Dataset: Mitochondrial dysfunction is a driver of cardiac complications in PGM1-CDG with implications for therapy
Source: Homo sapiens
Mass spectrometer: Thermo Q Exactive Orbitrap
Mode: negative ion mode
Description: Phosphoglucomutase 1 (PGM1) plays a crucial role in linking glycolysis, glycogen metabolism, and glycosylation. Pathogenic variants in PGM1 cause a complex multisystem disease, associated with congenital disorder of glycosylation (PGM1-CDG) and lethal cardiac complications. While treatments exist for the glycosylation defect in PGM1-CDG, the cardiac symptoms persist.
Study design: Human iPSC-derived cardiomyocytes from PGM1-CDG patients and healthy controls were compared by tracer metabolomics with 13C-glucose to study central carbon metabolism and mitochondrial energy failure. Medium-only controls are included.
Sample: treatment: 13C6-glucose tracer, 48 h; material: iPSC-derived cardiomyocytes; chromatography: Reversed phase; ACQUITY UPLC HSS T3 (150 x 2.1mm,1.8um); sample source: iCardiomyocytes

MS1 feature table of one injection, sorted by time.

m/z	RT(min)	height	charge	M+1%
481.329	30.22	1.1e6	1	31
405.311	30.22	5.9e5	-	-
393.311	30.25	2.1e6	1	25
493.328	30.25	7.0e5	-	-
441.370	30.25	7.9e5	-	-
442.292	30.25	6.0e5	-	-
487.354	30.25	5.4e5	-	-
299.258	30.26	1.4e6	-	-
319.227	30.26	1.3e6	1	20
417.210	30.26	8.6e5	-	-
388.285	30.26	5.6e5	-	-
384.254	30.26	5.4e5	-	-
439.362	30.28	1.9e6	1	13
284.223	30.29	5.5e6	1	16
213.186	30.29	9.8e5	-	-
345.194	30.29	6.0e5	-	-
416.301	30.31	1.9e6	-	-
431.313	30.31	1.5e6	1	24
371.291	30.31	1.1e6	1	20
406.296	30.31	6.4e5	-	-
114.092	30.32	2.1e6	1	7
351.253	30.32	6.1e5	-	-
426.370	30.33	5.3e5	-	-
428.349	30.34	4.1e6	1	22
417.305	30.34	4.9e5	-	-
130.944	30.35	9.6e6	-	-
368.328	30.35	2.1e6	1	20
196.171	30.35	2.0e6	1	13
481.401	30.37	6.0e5	1	31
468.381	30.38	6.7e5	1	31
408.359	30.38	6.0e5	-	-
354.264	30.39	5.5e6	1	23
397.307	30.40	1.2e6	1	27
686.539	30.40	4.5e5	1	43
417.333	30.42	1.2e6	-	-
381.275	30.42	5.1e5	-	-
455.349	30.44	4.7e5	-	-
564.475	30.44	4.4e5	-	-
415.317	30.47	1.2e7	1	24
427.318	30.47	5.4e6	1	24
